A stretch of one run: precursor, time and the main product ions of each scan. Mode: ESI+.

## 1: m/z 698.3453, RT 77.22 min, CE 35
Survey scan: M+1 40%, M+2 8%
327.317  1; 391.353  6; 392.435  2; 448.373  2; 466.247  3; 551.422  100; 552.452  36; 569.362  11; 570.408  3; 623.455  5; 624.525  2; 680.436  2; 681.455  1

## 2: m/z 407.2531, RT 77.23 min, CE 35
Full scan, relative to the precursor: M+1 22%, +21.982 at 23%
296.178  5; 297.179  2; 324.286  1; 347.281  13; 348.365  14; 357.213  1; 362.337  66; 363.320  58; 372.367  2; 375.323  8; 376.348  6; 379.311  99; 380.279  100; 389.434  7; 390.403  30; 391.414  10

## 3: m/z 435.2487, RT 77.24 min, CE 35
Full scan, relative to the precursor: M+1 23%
267.043  2; 403.249  100; 417.337  4; 418.465  1

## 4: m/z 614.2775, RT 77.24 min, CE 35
266.212  9; 281.345  8; 307.810  15; 311.159  9; 369.309  8; 393.160  13; 395.273  8; 396.263  9; 399.316  10; 426.438  13; 428.456  8; 443.239  16; 462.265  13; 463.479  9; 466.215  7; 467.236  8; 477.451  9; 478.474  10; 523.612  10; 539.652  13; 542.150  9; 543.516  8; 550.836  9; 552.562  8; 553.469  22; 567.462  28; 568.791  21; 569.957  14; 573.124  8; 575.840  7; 581.469  8; 582.341  12; 595.849  100; 596.715  29; 597.461  19; 605.510  14

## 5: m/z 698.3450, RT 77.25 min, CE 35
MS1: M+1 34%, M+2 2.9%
327.293  1; 391.333  6; 392.352  2; 423.248  1; 448.419  1; 466.323  2; 551.424  100; 552.445  43; 569.276  13; 570.473  5; 623.415  6; 624.452  2; 680.423  2; 681.561  1

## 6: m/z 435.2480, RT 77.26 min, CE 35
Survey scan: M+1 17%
267.169  1; 403.294  100; 417.358  4

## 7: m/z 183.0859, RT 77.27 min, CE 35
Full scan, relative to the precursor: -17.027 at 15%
69.003  3; 86.989  1; 99.030  2; 110.914  4; 123.115  2; 129.041  11; 141.925  9; 146.959  55; 151.041  4; 164.999  100

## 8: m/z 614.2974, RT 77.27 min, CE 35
365.211  11; 366.693  14; 376.448  9; 393.291  17; 396.416  24; 397.337  12; 400.309  14; 411.355  10; 416.056  9; 418.248  20; 420.047  31; 425.403  8; 427.065  9; 449.416  11; 462.216  40; 473.973  12; 477.338  8; 484.395  16; 497.325  15; 530.671  14; 537.622  9; 547.893  8; 554.187  19; 556.748  26; 566.339  11; 568.271  12; 569.397  8; 570.464  9; 577.465  15; 578.382  12; 584.769  10; 595.511  100; 596.467  85; 597.296  27; 599.763  9; 605.741  12

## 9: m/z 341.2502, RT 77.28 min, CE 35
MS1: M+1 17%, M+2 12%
109.090  3; 121.075  4; 123.110  1; 135.106  4; 147.012  2; 149.188  2; 151.099  1; 161.113  2; 163.052  2; 172.984  1; 175.065  1; 187.000  1; 189.221  1; 203.142  1; 217.227  2; 231.277  2; 245.194  1; 247.253  5; 256.201  3; 299.274  1; 305.184  3; 323.234  100

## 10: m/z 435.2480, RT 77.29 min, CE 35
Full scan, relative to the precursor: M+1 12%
267.153  1; 403.314  100; 417.331  3

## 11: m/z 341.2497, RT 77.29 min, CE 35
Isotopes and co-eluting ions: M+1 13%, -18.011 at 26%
109.136  2; 120.996  4; 135.103  4; 146.974  2; 149.155  2; 161.102  2; 163.117  1; 173.025  1; 175.127  1; 187.115  1; 203.097  2; 217.152  2; 231.236  2; 245.293  2; 256.175  2; 305.361  2; 322.177  2; 323.255  100

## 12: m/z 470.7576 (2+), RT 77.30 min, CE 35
230.055  1; 257.725  1; 266.959  1; 295.327  1; 308.274  1; 309.274  1; 311.154  2; 316.320  2; 337.336  2; 339.479  1; 341.329  1; 367.272  1; 373.195  7; 379.676  1; 389.082  3; 393.763  10; 397.259  18; 397.899  2; 406.309  5; 413.490  1; 421.141  1; 424.384  3; 429.348  5; 432.498  1; 433.578  7; 439.162  2; 447.005  1; 452.401  10; 453.422  6; 454.372  1; 454.997  1; 461.798  100; 462.453  4; 568.322  3; 615.419  1; 793.416  1

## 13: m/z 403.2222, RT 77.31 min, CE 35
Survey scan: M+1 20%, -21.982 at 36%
161.003  2; 187.063  4; 188.030  7; 222.199  3; 225.182  3; 229.198  3; 239.271  2; 246.042  3; 257.241  10; 272.176  5; 273.177  3; 274.226  16; 275.304  2; 276.258  5; 283.331  8; 284.227  2; 288.293  4; 289.300  8; 290.251  9; 305.200  8; 307.211  6; 312.275  2; 315.234  2; 316.250  15; 332.246  3; 333.228  14; 340.158  13; 343.422  9; 357.159  7; 358.266  8; 359.298  4; 368.293  5; 375.302  33; 384.663  3; 385.375  18; 386.359  100

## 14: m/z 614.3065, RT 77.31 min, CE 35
227.178  11; 237.180  11; 283.172  11; 287.227  10; 409.344  15; 425.265  19; 444.972  10; 449.311  15; 458.842  21; 462.232  28; 466.188  9; 483.467  15; 490.138  11; 522.854  17; 525.235  11; 531.366  10; 539.366  11; 540.293  12; 541.485  10; 542.787  10; 544.153  10; 554.041  20; 556.395  20; 563.995  23; 567.588  34; 568.391  29; 569.332  20; 572.284  8; 577.836  19; 578.624  14; 580.922  20; 595.612  50; 596.577  100; 597.549  25; 598.679  18; 600.177  14

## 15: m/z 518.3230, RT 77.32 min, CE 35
183.997  32; 500.398  100

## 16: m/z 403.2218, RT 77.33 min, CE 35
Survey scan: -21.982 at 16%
159.018  2; 161.082  2; 173.113  2; 187.125  2; 188.070  6; 211.241  3; 225.092  2; 229.253  4; 246.178  2; 257.203  10; 264.191  2; 272.229  4; 273.216  5; 274.186  14; 275.142  2; 276.182  5; 283.231  7; 288.187  3; 289.222  7; 290.228  10; 305.270  10; 307.270  7; 316.318  10; 322.340  2; 333.344  12; 340.388  11; 342.232  3; 343.282  5; 357.214  7; 358.298  8; 359.307  3; 368.286  5; 375.290  37; 384.340  3; 385.276  18; 386.301  100

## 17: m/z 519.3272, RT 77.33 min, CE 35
184.036  51; 185.139  6; 271.193  3; 301.292  1; 473.116  2; 477.478  1; 483.220  1; 489.516  1; 500.447  100; 501.527  88

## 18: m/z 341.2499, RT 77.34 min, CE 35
107.087  1; 109.056  2; 121.004  3; 123.143  1; 135.090  3; 147.008  1; 149.048  2; 161.106  3; 173.079  1; 175.088  1; 189.147  1; 205.210  2; 217.184  2; 231.139  2; 245.234  1; 256.295  2; 299.176  2; 305.330  3; 323.258  100

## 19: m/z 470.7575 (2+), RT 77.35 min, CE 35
308.144  3; 309.299  1; 316.638  2; 317.522  1; 324.122  2; 325.186  1; 333.278  2; 337.229  2; 360.325  1; 373.418  5; 381.467  1; 382.428  1; 386.656  2; 388.252  3; 388.933  2; 393.738  15; 397.220  15; 398.309  1; 405.446  1; 406.280  7; 407.181  1; 409.726  1; 412.705  2; 424.302  6; 424.990  1; 429.341  9; 433.322  4; 434.085  2; 447.197  2; 452.355  10; 453.289  5; 454.344  2; 461.807  100; 462.534  6; 568.346  4; 793.917  2

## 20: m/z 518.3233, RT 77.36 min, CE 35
184.012  32; 500.388  100

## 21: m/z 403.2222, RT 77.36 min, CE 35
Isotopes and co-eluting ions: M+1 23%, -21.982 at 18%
187.145  2; 188.147  6; 211.197  2; 225.182  2; 229.165  3; 239.229  2; 244.245  2; 256.256  3; 257.174  12; 264.160  2; 269.994  3; 273.216  3; 274.211  15; 275.175  2; 276.265  6; 283.331  6; 288.185  5; 289.240  6; 302.296  2; 305.328  7; 307.235  6; 309.145  2; 314.262  2; 316.242  11; 332.370  3; 333.207  11; 340.254  10; 342.280  4; 343.408  5; 357.305  9; 358.368  7; 359.446  5; 368.247  6; 375.300  34; 384.461  2; 386.295  100

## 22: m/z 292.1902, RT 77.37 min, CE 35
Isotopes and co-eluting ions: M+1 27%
95.993  2; 105.070  1; 109.020  5; 133.058  23; 146.165  2; 147.023  6; 148.006  76; 235.141  1; 246.255  2; 258.256  6; 259.241  23; 273.201  2; 275.080  100

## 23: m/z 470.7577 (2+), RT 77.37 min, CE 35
256.022  1; 295.180  1; 308.485  3; 316.559  2; 320.426  1; 324.332  1; 329.343  1; 354.813  2; 373.365  4; 383.348  2; 385.229  1; 388.733  4; 393.756  8; 394.567  2; 397.274  12; 398.181  3; 405.674  1; 406.328  6; 415.760  1; 424.419  6; 425.280  2; 429.218  3; 432.613  2; 433.295  5; 435.089  2; 439.279  2; 440.431  1; 446.834  4; 452.311  7; 453.343  12; 454.789  2; 461.778  100; 462.686  4; 568.470  3; 615.965  2; 793.667  1

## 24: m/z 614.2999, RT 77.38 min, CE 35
220.906  9; 270.086  11; 325.273  9; 335.192  7; 411.426  11; 418.416  10; 428.099  10; 431.262  8; 441.497  8; 462.240  31; 481.686  10; 483.350  14; 484.377  10; 488.214  13; 493.347  16; 497.013  15; 508.518  24; 524.156  9; 532.294  12; 533.355  8; 534.726  10; 541.435  19; 550.489  10; 554.180  13; 555.409  13; 560.988  15; 568.360  16; 569.889  8; 578.074  11; 579.297  12; 585.318  8; 595.441  42; 596.249  100; 597.336  21; 598.156  36; 604.369  17

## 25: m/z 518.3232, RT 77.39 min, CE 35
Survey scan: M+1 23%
184.016  33; 500.431  100

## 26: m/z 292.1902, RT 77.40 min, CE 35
96.005  2; 104.918  1; 109.080  5; 120.130  1; 133.048  26; 134.177  1; 145.957  2; 147.157  8; 148.055  82; 232.005  1; 233.032  1; 235.187  1; 257.220  3; 258.206  8; 259.220  21; 260.266  1; 264.136  2; 273.124  2; 274.332  8; 275.192  100

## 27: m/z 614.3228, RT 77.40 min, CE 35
243.097  14; 267.133  12; 307.030  24; 352.915  18; 367.209  11; 369.216  11; 372.220  9; 373.296  17; 374.325  12; 394.662  10; 395.320  17; 398.189  9; 400.302  13; 420.302  19; 438.903  9; 442.245  13; 452.419  11; 453.514  16; 462.263  36; 496.516  13; 508.593  12; 529.213  11; 553.595  14; 554.570  21; 555.348  24; 567.660  18; 568.377  53; 577.076  16; 578.036  13; 579.121  11; 580.277  12; 581.843  11; 585.465  17; 595.645  49; 596.523  100; 597.423  27

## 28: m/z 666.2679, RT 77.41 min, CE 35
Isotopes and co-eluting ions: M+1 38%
317.304  2; 321.145  2; 349.055  18; 358.182  1; 406.208  2; 416.163  2; 424.236  10; 443.501  2; 463.527  2; 485.434  3; 523.658  2; 525.647  2; 528.331  1; 533.538  1; 535.627  3; 563.177  6; 573.666  4; 580.338  2; 591.195  100; 604.410  1; 606.055  2; 607.791  3; 616.591  3; 619.522  2; 620.496  2; 621.528  2; 622.535  1; 630.195  2; 633.553  4; 634.471  2; 642.766  2; 643.475  1; 647.619  8; 648.727  4; 649.557  1; 657.356  3

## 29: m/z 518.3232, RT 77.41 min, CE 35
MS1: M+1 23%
184.002  51; 185.117  8; 281.222  2; 301.354  1; 403.445  1; 459.278  4; 461.371  3; 465.433  1; 473.310  1; 500.428  72; 501.465  100

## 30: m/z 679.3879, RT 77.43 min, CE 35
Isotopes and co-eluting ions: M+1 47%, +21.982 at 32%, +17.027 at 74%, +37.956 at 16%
333.279  17; 359.898  13; 374.033  17; 375.195  8; 388.772  10; 401.963  10; 405.474  11; 421.362  12; 453.457  10; 463.477  10; 466.306  12; 491.462  11; 500.736  9; 507.257  11; 509.241  12; 535.329  9; 550.816  32; 582.460  9; 586.217  16; 592.012  19; 595.518  11; 606.959  9; 609.746  10; 617.232  17; 619.469  8; 621.341  11; 633.365  13; 634.481  17; 635.665  12; 639.422  11; 646.512  13; 647.951  15; 650.363  20; 660.790  100; 661.761  50; 662.654  16

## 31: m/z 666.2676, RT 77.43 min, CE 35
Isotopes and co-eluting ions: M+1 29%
319.231  1; 344.387  1; 349.141  12; 350.131  2; 393.057  1; 406.075  3; 424.116  9; 447.452  1; 455.196  1; 465.246  2; 483.215  1; 512.292  2; 537.174  2; 545.621  2; 547.414  2; 554.804  1; 563.195  4; 582.726  1; 591.156  100; 605.579  1; 606.642  2; 609.258  2; 619.059  1; 620.149  1; 621.914  1; 633.473  2; 642.330  2; 647.371  12; 648.382  11; 652.156  1

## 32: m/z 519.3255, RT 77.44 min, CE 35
184.048  50; 185.129  6; 258.326  1; 271.069  2; 301.360  2; 431.174  2; 445.239  1; 445.956  2; 454.972  1; 461.494  2; 473.485  2; 496.805  1; 500.431  95; 501.423  100; 502.271  1; 510.014  1

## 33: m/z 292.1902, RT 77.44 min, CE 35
96.088  2; 105.105  1; 108.971  4; 118.061  1; 120.069  2; 132.992  21; 146.141  1; 147.071  7; 148.010  70; 193.073  1; 235.234  1; 245.135  1; 246.165  2; 257.235  3; 258.216  6; 259.210  22; 264.265  1; 273.235  2; 275.232  100

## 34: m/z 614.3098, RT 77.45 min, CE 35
197.180  9; 208.087  9; 241.253  12; 307.165  19; 338.372  9; 340.336  23; 354.164  9; 381.213  10; 393.269  13; 395.453  9; 397.306  9; 398.253  9; 400.462  14; 407.427  8; 418.427  9; 420.250  15; 425.216  15; 430.457  14; 441.318  9; 452.525  10; 455.351  11; 457.315  9; 462.371  50; 477.253  17; 488.315  16; 502.577  12; 540.684  13; 541.291  9; 550.018  10; 554.858  9; 567.609  14; 568.544  35; 595.357  46; 596.439  100; 597.345  9; 604.991  14

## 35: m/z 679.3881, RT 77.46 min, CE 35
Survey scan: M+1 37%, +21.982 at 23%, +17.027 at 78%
309.023  9; 337.398  10; 354.252  8; 368.383  10; 371.208  12; 372.348  10; 424.312  9; 435.141  10; 437.370  18; 461.520  8; 483.326  11; 502.806  12; 506.070  13; 507.510  11; 530.512  14; 533.553  15; 535.415  13; 543.731  15; 550.409  9; 591.358  9; 605.785  9; 615.203  31; 617.345  15; 621.158  33; 622.172  9; 626.723  29; 632.698  11; 635.629  8; 638.080  8; 643.169  9; 647.347  8; 651.450  37; 660.988  100; 661.757  65; 662.403  11; 670.195  18

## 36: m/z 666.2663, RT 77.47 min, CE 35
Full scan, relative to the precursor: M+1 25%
247.020  1; 291.096  1; 333.240  1; 349.136  11; 356.227  1; 372.382  1; 408.827  1; 424.119  8; 431.278  2; 437.183  2; 454.812  3; 465.455  1; 494.718  1; 499.312  1; 521.532  1; 536.618  2; 563.165  6; 564.421  1; 579.527  1; 591.110  100; 606.974  2; 613.050  1; 613.967  1; 615.671  2; 623.139  1; 633.607  2; 647.490  8; 648.289  7; 649.446  2; 656.703  2

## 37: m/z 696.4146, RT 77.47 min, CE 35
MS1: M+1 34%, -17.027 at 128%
234.251  31; 323.160  15; 366.335  10; 386.802  11; 401.424  14; 405.314  11; 429.493  14; 436.530  10; 462.533  24; 479.439  13; 523.458  32; 531.764  25; 539.581  15; 549.415  14; 551.257  15; 552.485  13; 566.516  15; 567.219  10; 584.456  10; 589.701  15; 608.332  15; 620.063  11; 621.437  18; 636.726  42; 650.523  11; 652.675  22; 660.566  36; 661.501  18; 662.602  13; 664.080  18; 664.935  36; 668.132  11; 677.341  60; 678.460  100; 679.493  17; 681.095  20

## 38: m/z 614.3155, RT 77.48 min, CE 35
283.327  15; 322.134  18; 335.397  17; 338.046  18; 352.898  15; 415.364  22; 423.462  15; 425.372  19; 448.292  21; 451.521  19; 453.373  18; 462.331  81; 485.486  20; 492.910  16; 498.810  15; 507.601  20; 508.219  26; 516.405  20; 538.808  23; 539.922  18; 544.129  24; 552.748  16; 553.491  26; 554.623  31; 555.336  19; 567.602  26; 569.722  35; 570.731  41; 572.296  29; 575.108  28; 582.703  24; 587.375  20; 595.513  45; 596.462  100; 599.380  27; 604.663  39

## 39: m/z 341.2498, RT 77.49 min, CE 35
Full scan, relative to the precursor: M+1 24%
282.149  3; 283.288  3; 284.349  1; 301.294  1; 307.274  5; 325.188  100; 326.206  1

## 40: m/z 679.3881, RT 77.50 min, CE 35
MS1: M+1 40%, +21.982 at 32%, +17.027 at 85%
197.118  11; 281.337  15; 367.345  17; 379.456  12; 387.245  10; 389.376  10; 394.198  10; 401.695  17; 433.772  11; 445.371  10; 451.394  10; 459.162  11; 464.662  17; 473.079  23; 479.375  12; 481.253  18; 482.354  11; 483.767  16; 501.756  18; 515.403  11; 522.572  11; 534.989  10; 538.461  10; 560.860  11; 586.674  17; 595.448  15; 617.574  19; 619.429  17; 620.760  9; 632.349  18; 643.489  19; 647.268  58; 649.605  17; 660.733  60; 661.433  100; 662.506  16

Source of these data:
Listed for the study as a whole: Petroselinum crispum, blank sample
Mass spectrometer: LTQ-FT (Thermo Fisher Scientific)
Run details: tissue: root; organism: Petroselinum crispum; treatment: cultivation shelf grown; cultivar: Paramount
Title: LC-MS analysis of parsley
Accession: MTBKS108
